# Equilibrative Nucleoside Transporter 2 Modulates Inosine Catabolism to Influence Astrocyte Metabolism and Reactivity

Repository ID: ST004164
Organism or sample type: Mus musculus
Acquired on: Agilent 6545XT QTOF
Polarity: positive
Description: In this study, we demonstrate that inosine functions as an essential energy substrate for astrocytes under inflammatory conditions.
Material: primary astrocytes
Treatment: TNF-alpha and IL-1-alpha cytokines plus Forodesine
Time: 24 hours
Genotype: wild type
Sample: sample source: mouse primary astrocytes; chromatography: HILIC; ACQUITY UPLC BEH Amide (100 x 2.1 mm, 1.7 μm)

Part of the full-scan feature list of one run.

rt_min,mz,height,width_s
4.39,130.050,3.3e2,2
4.40,213.207,3.0e2,6
4.40,300.811,2.7e2,2
4.41,96.080,1.3e3,74
4.41,381.078,9.7e2,5
4.44,125.071,3.2e2,11
4.45,225.206,4.4e2,16
4.45,82.997,4.0e2,4
4.45,165.054,3.6e2,18
4.45,108.080,2.6e2,4
4.46,210.196,4.7e2,65
4.46,116.106,3.1e2,3
4.47,499.007,3.6e2,2
4.48,260.069,1.1e3,3
4.48,290.134,5.8e2,3
4.48,186.197,4.4e2,66
4.48,200.094,3.6e2,4
4.49,262.128,1.2e3,4
4.49,496.994,1.1e3,4
4.49,481.021,8.9e2,3
4.49,429.238,3.4e2,11
4.49,215.138,7.1e2,7
4.49,292.040,5.0e2,3
4.49,518.977,4.7e2,3
4.49,534.950,4.2e2,3
4.50,358.051,3.9e2,2
4.51,259.113,3.8e2,4
4.51,437.301,3.0e2,7
4.52,207.997,1.1e3,4
4.52,296.115,8.0e2,4
4.52,414.987,6.2e2,4
4.52,95.086,3.6e2,8
4.52,345.130,2.8e2,2
4.53,430.961,1.2e3,3
4.53,468.917,7.2e2,4
4.53,452.943,5.8e2,4
4.53,113.023,4.8e2,4
4.53,57.034,4.0e2,2
4.53,675.907,3.6e2,2
4.53,192.024,3.5e2,2
4.53,186.014,3.3e2,2
4.53,149.023,3.0e2,6
4.54,241.129,1.1e3,5
4.54,446.935,1.0e3,4
4.54,229.979,8.2e2,4
4.54,129.102,6.1e2,12
4.54,263.925,4.8e2,4
4.54,653.925,4.0e2,2
4.54,131.033,2.7e2,3
4.54,115.076,2.6e2,7
4.54,156.148,2.9e2,4
4.55,109.076,3.0e2,8
4.57,227.186,3.4e2,3
4.58,82.914,4.5e2,88
4.58,111.079,3.9e2,23
4.62,424.912,3.3e2,3
4.63,347.084,8.2e2,4
4.63,402.929,5.3e2,3
4.63,249.910,4.1e2,3
4.63,386.955,3.1e2,2
4.64,209.955,7.6e2,3
4.64,88.039,5.9e2,4
4.64,74.024,5.0e2,3
4.64,215.964,6.3e2,4
4.64,100.075,5.2e2,15
4.65,348.070,3.2e2,2
4.66,75.092,3.6e2,11
4.67,159.149,3.5e2,5
4.68,55.054,6.0e2,38
4.68,109.076,3.7e2,21
4.69,210.087,8.9e2,5
4.69,245.113,7.9e2,3
4.69,181.108,9.7e2,4
4.69,93.070,6.3e2,21
4.69,95.060,5.6e2,11
4.69,198.086,4.7e2,4
4.69,82.998,4.2e2,41
4.70,116.071,1.4e3,4
4.70,162.076,5.9e2,3
4.71,108.080,3.1e2,12
4.71,109.064,2.6e2,3
4.73,178.873,1.1e3,25
4.73,128.126,7.8e2,64
4.73,227.186,3.7e2,9
4.73,165.054,4.0e2,18
4.74,282.838,6.5e2,24
4.75,156.101,1.0e3,5
4.75,143.154,7.7e2,73
4.75,436.724,4.5e2,20
4.76,140.126,5.0e2,83
4.76,157.169,3.4e2,16
4.76,169.133,3.0e2,3
4.77,354.778,6.5e2,22
4.77,103.955,5.0e2,18
4.77,125.071,3.8e2,32
4.78,120.065,4.6e2,4
4.78,249.108,5.7e2,3
4.80,90.110,4.2e2,26
4.80,79.054,4.1e2,19
4.81,130.050,3.4e2,9
4.81,102.055,2.6e2,6
4.82,308.090,1.3e3,3
4.82,330.072,6.1e2,3
4.82,463.958,6.1e2,3
4.82,179.049,3.8e2,2
4.82,136.062,2.6e2,3
4.83,346.046,1.3e3,3
4.83,447.984,5.9e2,3
4.83,75.091,4.0e2,16
4.84,121.101,3.3e2,16
4.85,100.113,1.1e3,4
4.85,198.089,3.5e2,4
4.86,98.975,1.5e3,61
4.86,130.159,4.1e2,28
4.86,196.856,3.9e2,3
4.87,227.186,2.5e2,3
4.88,91.054,3.2e2,18
4.88,153.138,5.9e2,67
4.90,113.115,9.2e2,56
4.90,314.786,3.8e2,7
4.90,169.085,3.0e2,4
4.91,109.064,3.9e2,10
4.92,124.085,3.8e2,2
4.92,404.776,3.8e2,20
4.93,144.927,8.8e2,24
4.93,560.077,3.7e2,2
4.93,199.199,2.8e2,5
4.95,162.899,5.1e2,23
4.95,420.750,5.0e2,22
4.95,322.831,3.4e2,15
4.96,298.813,8.5e2,23
4.96,142.142,7.0e2,65
4.96,138.066,6.3e2,38
4.97,147.169,9.2e2,35
4.97,338.805,5.8e2,13
4.98,90.110,4.9e2,31
4.99,125.107,1.1e3,75
4.99,246.181,3.7e2,3
5.00,82.065,1.3e3,66
5.00,58.065,1.2e3,43
5.00,184.180,3.0e2,7
5.01,426.046,7.1e2,3
5.01,386.024,6.3e2,3
5.01,370.052,6.2e2,3
5.02,468.092,6.6e2,3
5.02,423.980,4.7e2,2
5.02,165.054,3.2e2,5
5.03,204.225,4.6e2,34
5.03,75.091,4.2e2,4
5.03,213.207,3.9e2,42
5.03,99.099,8.2e2,62
5.04,338.064,3.9e2,2
5.05,103.955,5.4e2,20
5.06,202.179,4.5e2,66
5.06,113.060,4.4e2,32
5.06,139.075,3.8e2,16
5.07,322.259,1.0e3,22
5.08,683.997,1.0e3,4
5.08,261.174,8.8e2,35
5.08,705.979,5.6e2,2
5.08,668.023,1.3e3,3
5.08,138.055,6.8e2,3
5.08,169.085,5.2e2,27
5.08,101.060,4.3e2,34
5.08,652.050,3.3e2,3
5.08,114.066,2.6e2,3
5.09,429.238,4.3e2,25
5.09,109.076,3.5e2,10
5.09,103.086,3.2e2,5
5.10,212.841,8.0e2,4
5.10,196.867,7.2e2,3
5.10,466.131,5.7e2,2
5.10,99.044,5.4e2,37
5.10,122.081,5.1e2,20
5.10,111.080,4.9e2,16
5.10,167.107,4.9e2,42
5.10,104.071,4.2e2,6
5.10,437.301,3.9e2,47
5.10,127.074,3.7e2,6
5.10,361.243,3.1e2,3
5.10,402.096,3.0e2,3
5.11,258.110,1.3e3,3
5.11,186.075,8.8e2,4
5.11,77.038,4.5e2,36
5.11,121.101,4.2e2,27
5.11,345.130,3.4e2,6
5.11,165.054,3.3e2,4
5.12,333.194,6.5e2,5
5.12,78.984,5.3e2,23
5.12,56.049,3.4e2,4
5.12,102.055,3.3e2,4
5.12,153.091,3.2e2,4
5.13,123.055,1.0e3,5
5.13,109.064,3.5e2,7
5.13,702.068,7.2e2,4
5.13,686.095,4.4e2,3
5.14,320.218,6.2e2,9
5.14,463.316,3.5e2,21
5.14,157.169,3.2e2,4
5.15,335.073,5.5e2,2
5.15,204.225,4.1e2,5
5.15,129.102,3.8e2,22
5.16,338.805,4.1e2,4
5.16,152.070,3.9e2,2
5.17,178.873,6.2e2,5
5.17,282.838,4.4e2,4
5.17,186.197,3.2e2,5
5.18,354.778,3.9e2,4
5.18,420.750,3.4e2,2
5.18,298.813,4.6e2,4
5.18,162.899,4.5e2,4
5.18,137.096,2.8e2,3
5.18,184.180,2.7e2,3
5.20,159.168,1.4e3,37
5.20,94.929,4.1e2,5
5.20,75.092,3.7e2,6
5.22,97.028,1.3e3,3
5.22,112.051,8.7e2,3
5.23,511.095,1.4e3,3
5.23,700.148,1.0e3,2
5.23,184.073,8.1e2,4
5.23,446.134,4.8e2,9
5.23,269.943,4.5e2,3
5.23,59.060,4.3e2,32
5.24,490.224,7.0e2,2
5.24,345.130,2.7e2,3
5.25,234.024,1.2e3,3
5.25,194.033,1.1e3,3
5.25,672.068,8.6e2,2
5.25,656.094,6.8e2,2
5.25,348.070,4.4e2,3
5.25,253.969,3.5e2,3
5.25,153.091,3.3e2,7
5.26,564.081,1.3e3,3
5.26,115.075,4.8e2,27
5.26,79.054,4.0e2,12
5.26,402.096,3.2e2,6
5.26,483.015,2.9e2,2
5.27,548.107,6.0e2,3
5.27,174.896,3.9e2,3
5.28,212.851,5.8e2,5
5.28,196.877,5.3e2,4
5.29,160.901,1.5e3,3
5.29,176.875,1.4e3,3
5.29,81.070,5.5e2,30
5.30,116.106,6.5e2,9
5.30,127.075,3.7e2,9
5.31,70.065,8.4e2,65
5.31,91.054,4.3e2,28
5.32,362.014,5.6e2,3
5.32,346.040,4.8e2,3
5.32,251.160,3.7e2,5
5.32,264.089,3.4e2,4
5.33,112.051,1.4e3,4
5.33,447.066,1.1e3,3
5.33,405.008,7.0e2,5
5.33,102.055,4.1e2,5
5.33,139.075,3.1e2,6
5.33,298.096,1.1e3,7
5.34,697.098,1.4e3,2
5.34,375.098,1.0e3,11
5.34,735.054,7.7e2,3
5.34,86.060,6.6e2,28
5.34,393.017,6.0e2,3
5.34,719.080,5.2e2,2
5.34,462.920,5.1e2,3
5.34,110.035,4.8e2,2
5.34,430.972,4.5e2,4
5.35,357.122,1.5e3,4
5.35,446.946,8.5e2,4
5.35,468.928,4.4e2,3
5.35,108.080,3.5e2,3
5.35,484.902,3.4e2,3
5.36,345.129,2.5e2,4
5.37,104.071,3.9e2,13
5.37,213.208,3.8e2,2
5.37,100.076,3.0e2,5
5.37,304.161,3.0e2,2
5.38,156.149,7.8e2,33
5.38,130.159,3.5e2,5
5.38,123.054,2.6e2,4
5.38,77.038,5.2e2,9
5.38,103.086,3.6e2,2
5.38,155.069,2.5e2,4
5.39,203.149,1.4e3,3
5.39,196.877,7.9e2,2
5.39,201.102,5.6e2,51
5.39,79.054,3.2e2,5
5.39,155.107,2.5e2,3
5.40,212.851,6.1e2,2
5.40,103.955,4.7e2,16
5.40,109.101,4.6e2,38
5.40,399.346,4.0e2,21
5.40,137.097,2.5e2,2
5.41,223.976,9.0e2,21
5.41,294.854,6.7e2,3
5.41,251.982,4.3e2,17
5.41,152.070,3.2e2,3
5.43,174.896,1.1e3,9
5.43,158.921,6.9e2,9
5.43,356.075,9.2e2,2
5.44,454.815,5.7e2,5
5.44,400.899,3.9e2,5
5.45,280.963,6.4e2,5
5.45,416.858,5.2e2,6
5.46,302.922,3.2e2,2
5.46,80.974,2.6e2,3
5.48,348.069,6.4e2,3
5.48,450.017,1.1e3,4
5.48,590.240,7.3e2,4
5.48,512.038,3.9e2,2
5.50,149.023,6.9e2,24
5.51,324.059,3.6e2,2
5.52,278.879,3.3e2,2
5.53,165.054,3.4e2,10
5.55,120.966,6.0e2,7
5.55,202.179,4.3e2,14
5.56,164.008,1.5e3,5
5.56,321.000,8.3e2,4
5.56,115.076,4.8e2,12
5.57,283.045,1.5e3,3
5.57,258.110,1.4e3,10
5.57,305.026,1.2e3,4
5.57,424.063,6.1e2,2
5.57,111.080,4.5e2,7
5.57,532.185,4.5e2,2
5.57,153.091,4.2e2,13
5.57,446.044,3.1e2,2
5.58,342.982,3.9e2,3
5.58,211.038,7.6e2,2
5.58,130.050,6.1e2,8
5.58,322.069,5.0e2,2
5.58,111.044,3.0e2,4
5.59,201.963,1.1e3,7
5.59,217.938,7.1e2,8
5.59,125.071,3.3e2,7
5.60,123.055,4.9e2,8
5.60,121.064,2.8e2,8
5.60,128.070,2.8e2,3
5.62,91.054,3.5e2,15
5.62,107.085,3.2e2,3
5.62,337.896,3.1e2,3
5.63,399.346,4.2e2,12
5.63,182.081,3.8e2,10
5.63,127.074,3.5e2,7
5.63,79.054,3.4e2,6
5.63,123.116,3.1e2,10
5.63,201.102,5.2e2,12
5.63,101.060,4.3e2,22
5.63,250.987,2.5e2,2
5.64,109.101,5.1e2,12
5.64,294.853,4.7e2,6
5.64,121.101,4.4e2,13
5.65,81.913,5.3e2,94
5.65,167.107,4.7e2,14
5.65,196.877,3.9e2,5
5.65,137.096,3.6e2,8
5.65,122.081,3.2e2,4
5.66,766.121,6.6e2,2
5.66,346.126,5.5e2,3
5.66,750.146,5.4e2,2
5.66,364.587,4.6e2,2
5.66,132.076,4.0e2,12
5.66,139.075,3.2e2,13
5.66,427.376,3.0e2,7
5.67,291.129,8.4e2,3
5.67,81.070,6.4e2,16
5.67,113.060,5.7e2,13
5.67,77.038,4.4e2,14
5.67,136.931,3.7e2,2
5.67,111.044,3.6e2,6
5.67,139.050,3.4e2,9
5.67,152.070,3.0e2,4
5.67,141.090,3.0e2,7
5.68,427.094,8.8e2,3
5.68,84.045,7.3e2,11
5.68,78.985,5.0e2,13
5.68,109.064,5.0e2,5
5.68,278.880,4.3e2,5
5.68,169.085,4.2e2,14
5.68,85.084,3.8e2,2
5.68,86.060,5.6e2,10
5.68,104.071,3.2e2,3
5.68,110.096,2.8e2,5
5.69,97.028,5.1e2,2
5.69,99.044,4.7e2,15
5.69,748.295,4.3e2,2
5.69,100.075,3.3e2,2
5.70,405.008,8.1e2,3
5.71,366.053,9.7e2,7
5.72,396.199,5.2e2,3
5.73,342.016,1.1e3,5
5.73,341.987,9.8e2,9
5.73,56.049,7.8e2,7
5.74,244.039,7.5e2,9
5.74,326.013,5.1e2,8
5.74,487.096,4.2e2,3
5.75,550.204,5.9e2,3
5.75,525.052,4.8e2,3
5.76,405.094,1.4e3,5
